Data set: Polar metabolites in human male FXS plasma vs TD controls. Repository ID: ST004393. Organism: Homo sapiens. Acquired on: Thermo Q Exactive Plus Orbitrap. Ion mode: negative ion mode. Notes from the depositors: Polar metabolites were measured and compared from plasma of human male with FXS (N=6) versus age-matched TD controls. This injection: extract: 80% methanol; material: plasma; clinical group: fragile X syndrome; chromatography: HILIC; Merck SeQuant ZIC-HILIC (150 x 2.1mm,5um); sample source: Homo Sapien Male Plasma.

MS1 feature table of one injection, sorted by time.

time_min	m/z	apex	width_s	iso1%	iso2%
5.88	149.054	9.5e4	9	-	-
5.88	190.062	9.3e4	10	-	-
5.88	219.088	8.2e4	6	-	-
5.88	74.991	7.4e4	6	-	-
5.88	159.077	6.9e4	11	-	-
5.90	243.992	1.4e5	13	-	-
5.90	249.007	1.2e5	13	-	-
5.90	395.973	7.6e4	13	-	-
5.90	397.989	7.1e4	13	-	-
5.92	144.045	1.1e5	16	-	-
5.92	134.972	8.4e4	11	-	-
5.95	109.028	9.6e4	21	-	-
5.95	84.044	8.6e4	14	-	-
5.95	74.992	7.6e4	7	-	-
5.95	235.953	6.8e4	11	-	-
5.97	119.034	7.1e5	17	-	-
5.97	93.045	4.9e5	13	-	-
5.97	126.986	3.4e5	14	-	-
5.97	376.934	1.2e5	10	17	11
5.97	167.034	8.6e4	7	-	-
5.97	156.951	6.8e4	16	-	-
6.00	110.975	2.5e5	110	-	-
6.00	79.956	2.2e5	30	-	-
6.00	125.994	1.4e5	11	-	-
6.00	117.055	9.2e4	17	-	-
6.00	195.905	8.9e4	21	-	-
6.02	96.976	7.5e5	26	-	-
6.02	194.905	4.8e5	63	-	-
6.02	120.065	4.1e5	74	-	-
6.02	134.027	2.2e5	14	-	-
6.02	130.050	1.7e5	20	-	-
6.02	278.125	1.2e5	18	11	-
6.02	216.099	1.2e5	11	-	-
6.02	108.032	1.1e5	7	-	-
6.02	137.986	9.9e4	34	-	-
6.02	137.071	7.6e4	7	-	-
6.02	115.050	7.5e4	16	-	-
6.02	175.025	6.8e4	6	-	-
6.02	240.979	9.8e4	5	-	-
6.04	255.088	3.6e5	16	-	-
6.04	102.018	2.0e5	17	-	-
6.04	94.991	1.1e5	10	-	-
6.04	307.994	8.6e4	10	-	-
6.04	175.954	7.1e4	9	-	-
6.07	166.050	9.3e4	26	-	-
6.07	172.949	8.9e4	26	-	-
6.09	259.028	1.0e5	9	-	-
6.09	158.081	9.3e4	16	-	-
6.11	106.980	4.6e5	97	-	-
6.11	163.053	2.2e5	7	-	-
6.11	222.098	1.6e5	11	-	-
6.11	224.031	1.4e5	16	-	-
6.11	143.070	1.2e5	46	-	-
6.11	136.990	9.2e4	16	-	-
6.11	123.901	8.9e4	10	-	-
6.11	103.014	7.7e4	6	-	-
6.11	302.006	7.0e4	14	26	-
6.11	164.034	6.9e4	7	-	-
6.14	116.927	4.1e5	64	-	-
6.14	201.034	2.0e5	14	-	-
6.14	209.066	9.9e4	16	-	-
6.14	183.052	9.5e4	11	-	-
6.14	154.050	9.4e4	10	-	-
6.14	127.039	8.9e4	97	-	-
6.14	103.002	8.9e4	10	-	-
6.14	229.072	8.5e4	103	-	-
6.14	301.005	7.4e5	17	-	-
6.16	199.037	6.8e5	11	-	-
6.16	71.012	4.0e5	19	-	-
6.16	339.200	3.8e5	87	-	-
6.16	297.153	3.7e5	91	-	-
6.16	265.148	3.2e5	90	-	-
6.16	185.042	2.8e5	14	-	-
6.16	135.011	2.5e5	81	-	-
6.16	326.188	1.7e5	77	-	-
6.16	241.038	1.5e5	15	-	-
6.16	215.067	1.4e5	16	-	-
6.16	224.027	1.2e5	12	-	-
6.16	225.024	9.3e4	15	-	-
6.16	144.995	9.0e4	11	-	-
6.16	137.023	8.6e4	19	-	-
6.16	126.027	6.9e4	10	-	-
6.19	157.061	3.1e5	14	-	-
6.19	139.006	2.7e5	41	-	-
6.19	197.082	1.5e5	20	-	-
6.19	253.084	1.0e5	3	-	-
6.19	102.026	1.0e5	10	-	-
6.19	227.093	7.1e4	16	-	-
6.19	225.036	9.7e4	15	-	-
6.21	325.184	8.5e5	89	-	-
6.21	180.033	3.8e5	20	-	-
6.21	157.024	1.9e5	14	-	-
6.21	94.976	1.5e5	13	-	-
6.21	154.086	7.7e4	21	-	-
6.21	298.156	7.4e4	83	-	-
6.21	277.015	7.0e4	13	-	-
6.21	327.180	6.6e4	40	-	-
6.23	75.007	8.5e5	9	-	-
6.23	215.032	3.1e5	16	-	-
6.23	238.128	1.4e5	100	-	-
